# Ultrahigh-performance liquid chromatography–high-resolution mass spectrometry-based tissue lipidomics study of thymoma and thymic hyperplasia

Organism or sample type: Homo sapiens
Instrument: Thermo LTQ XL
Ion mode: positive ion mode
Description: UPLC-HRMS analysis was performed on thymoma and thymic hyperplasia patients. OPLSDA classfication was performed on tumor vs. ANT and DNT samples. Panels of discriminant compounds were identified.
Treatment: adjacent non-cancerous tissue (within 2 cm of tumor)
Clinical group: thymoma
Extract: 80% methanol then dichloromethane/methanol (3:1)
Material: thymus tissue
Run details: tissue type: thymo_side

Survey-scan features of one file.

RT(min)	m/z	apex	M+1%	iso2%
12.40	104.107	3.0e4	-	-
12.40	430.398	3.0e3	-	-
12.42	429.420	7.3e3	-	-
12.42	115.086	3.4e3	-	-
12.42	799.866	3.1e3	-	-
12.46	565.565	3.1e3	-	-
12.51	802.632	4.5e3	-	-
12.53	385.343	4.1e3	-	-
12.53	121.120	3.5e3	-	-
12.60	180.081	3.1e3	-	-
12.62	384.365	6.2e3	-	-
12.63	384.330	8.3e3	-	-
12.63	198.101	7.4e3	-	-
12.63	759.231	4.3e3	-	-
12.63	799.875	3.0e3	-	-
12.65	199.973	5.6e3	-	-
12.65	780.599	4.6e3	-	-
12.65	429.503	3.8e3	-	-
12.65	966.390	3.0e3	-	-
12.69	199.965	3.7e3	-	-
12.70	239.148	3.2e3	-	-
12.72	748.621	2.5e4	35	-
12.72	157.134	4.0e3	-	-
12.74	385.363	3.1e3	-	-
12.76	171.067	4.9e3	-	-
12.77	123.091	8.4e3	-	-
12.77	799.666	6.5e3	-	-
12.77	338.330	5.9e3	-	-
12.77	199.970	5.3e3	-	-
12.77	586.539	3.9e3	-	-
12.77	146.117	3.9e3	-	-
12.79	384.369	4.6e3	-	-
12.79	384.382	3.3e3	-	-
12.79	102.132	3.1e3	-	-
12.79	750.626	2.9e3	-	-
12.79	384.314	2.9e3	-	-
12.81	824.651	3.0e3	-	-
12.84	139.050	4.3e3	-	-
12.84	429.497	4.2e3	-	-
12.84	690.601	3.9e3	57	-
